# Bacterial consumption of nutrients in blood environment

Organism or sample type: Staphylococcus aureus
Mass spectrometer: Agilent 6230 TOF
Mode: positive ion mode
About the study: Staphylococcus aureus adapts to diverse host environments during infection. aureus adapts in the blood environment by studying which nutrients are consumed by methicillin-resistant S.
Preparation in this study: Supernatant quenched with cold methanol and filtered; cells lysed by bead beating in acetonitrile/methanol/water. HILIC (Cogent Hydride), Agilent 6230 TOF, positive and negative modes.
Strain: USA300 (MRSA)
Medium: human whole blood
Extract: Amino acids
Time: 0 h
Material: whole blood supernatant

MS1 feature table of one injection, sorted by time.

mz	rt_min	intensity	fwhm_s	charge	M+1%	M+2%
149.579	18.18	1.3e4	136	-	-	-
178.116	18.18	9.2e3	16	-	-	-
268.126	18.18	8.3e3	9	-	-	-
291.100	18.20	1.1e4	42	-	-	-
313.998	18.21	1.1e4	64	-	-	-
127.032	18.25	4.1e4	17	-	-	-
127.069	18.25	3.3e4	17	-	-	-
280.160	18.25	8.9e3	7	-	-	-
236.104	18.26	9.4e3	9	-	-	-
171.089	18.28	1.8e4	66	-	-	-
56.974	18.28	1.3e4	207	-	-	-
241.091	18.30	3.5e4	58	-	-	-
322.185	18.30	1.7e4	27	-	-	-
171.086	18.30	1.7e4	7	-	-	-
235.107	18.30	1.2e4	8	-	-	-
279.105	18.30	1.2e4	14	-	-	-
192.077	18.30	1.1e4	11	-	-	-
276.087	18.30	9.3e3	18	-	-	-
273.082	18.33	9.3e3	10	-	-	-
337.051	18.33	8.8e3	6	-	-	-
281.135	18.35	9.8e3	6	-	-	-
175.029	18.35	8.2e3	8	-	-	-
252.989	18.35	8.1e3	25	-	-	-
127.069	18.38	3.3e4	6	-	-	-
199.086	18.41	1.1e4	35	-	-	-
198.112	18.43	2.5e4	195	-	-	-
322.190	18.43	1.7e4	9	-	-	-
205.055	18.43	1.4e4	16	-	-	-
262.094	18.43	1.2e4	6	-	-	-
337.054	18.45	1.1e4	90	-	-	-
149.579	18.48	1.3e4	201	-	-	-
178.119	18.48	1.0e4	44	-	-	-
175.031	18.48	8.3e3	29	-	-	-
233.075	18.50	1.6e4	41	-	-	-
234.113	18.50	1.3e4	38	-	-	-
236.104	18.50	9.1e3	8	-	-	-
276.090	18.50	9.1e3	27	-	-	-
268.124	18.50	9.1e3	84	-	-	-
213.108	18.51	1.7e4	11	-	-	-
307.127	18.51	1.1e4	7	-	-	-
205.055	18.55	1.5e4	101	-	-	-
281.129	18.55	1.0e4	16	-	-	-
182.104	18.56	2.6e4	85	-	-	-
294.014	18.56	8.6e3	73	-	-	-
270.112	18.58	1.5e4	59	-	-	-
209.184	18.58	9.1e3	32	-	-	-
171.087	18.60	1.8e4	19	-	-	-
233.078	18.60	1.4e4	14	-	-	-
322.184	18.61	2.0e4	20	-	-	-
399.242	18.61	8.4e3	28	-	-	-
159.006	18.65	1.8e4	28	-	-	-
287.092	18.65	1.5e4	136	-	-	-
235.101	18.65	1.4e4	22	-	-	-
273.080	18.65	9.3e3	11	-	-	-
270.116	18.66	1.2e4	9	-	-	-
236.115	18.66	1.0e4	8	-	-	-
176.042	18.66	9.9e3	135	-	-	-
113.048	18.66	9.2e3	22	-	-	-
352.955	18.66	8.3e3	40	-	-	-
311.155	18.68	1.7e4	10	-	-	-
315.031	18.68	1.1e4	20	-	-	-
198.110	18.70	2.3e4	9	-	-	-
246.065	18.70	2.1e4	16	-	-	-
104.105	18.70	1.6e4	156	-	-	-
246.123	18.70	1.4e4	65	-	-	-
280.155	18.70	9.5e3	7	-	-	-
262.089	18.71	1.3e4	28	-	-	-
254.110	18.71	8.6e3	29	-	-	-
150.121	18.73	1.1e4	8	-	-	-
199.081	18.73	1.0e4	9	-	-	-
133.559	18.73	8.3e3	209	-	-	-
287.089	18.75	1.6e4	11	-	-	-
232.106	18.75	1.5e4	43	-	-	-
281.134	18.75	1.0e4	13	-	-	-
127.069	18.76	3.4e4	27	-	-	-
144.117	18.76	1.7e4	8	-	-	-
319.138	18.76	8.7e3	166	-	-	-
204.027	18.76	8.5e3	4	-	-	-
200.050	18.78	1.3e4	8	-	-	-
127.032	18.80	4.2e4	27	-	-	-
272.100	18.81	1.0e4	26	-	-	-
189.060	18.81	8.6e3	19	-	-	-
213.108	18.83	1.7e4	8	-	-	-
171.091	18.85	1.9e4	12	-	-	-
246.122	18.85	1.3e4	13	-	-	-
297.146	18.85	1.0e4	11	-	-	-
337.053	18.85	9.8e3	17	-	-	-
216.089	18.86	8.8e3	8	-	-	-
315.024	18.86	8.7e3	7	-	-	-
233.075	18.88	1.6e4	13	-	-	-
291.100	18.88	1.1e4	17	-	-	-
280.162	18.88	9.7e3	17	-	-	-
104.061	18.90	8.2e3	12	-	-	-
195.097	18.91	3.6e4	124	-	-	-
279.116	18.91	1.1e4	9	-	-	-
278.206	18.95	2.0e4	41	-	-	-
285.112	18.95	1.5e4	115	-	-	-
315.031	18.95	9.9e3	7	-	-	-
203.062	18.96	2.0e4	140	-	-	-
233.074	18.96	1.5e4	16	-	-	-
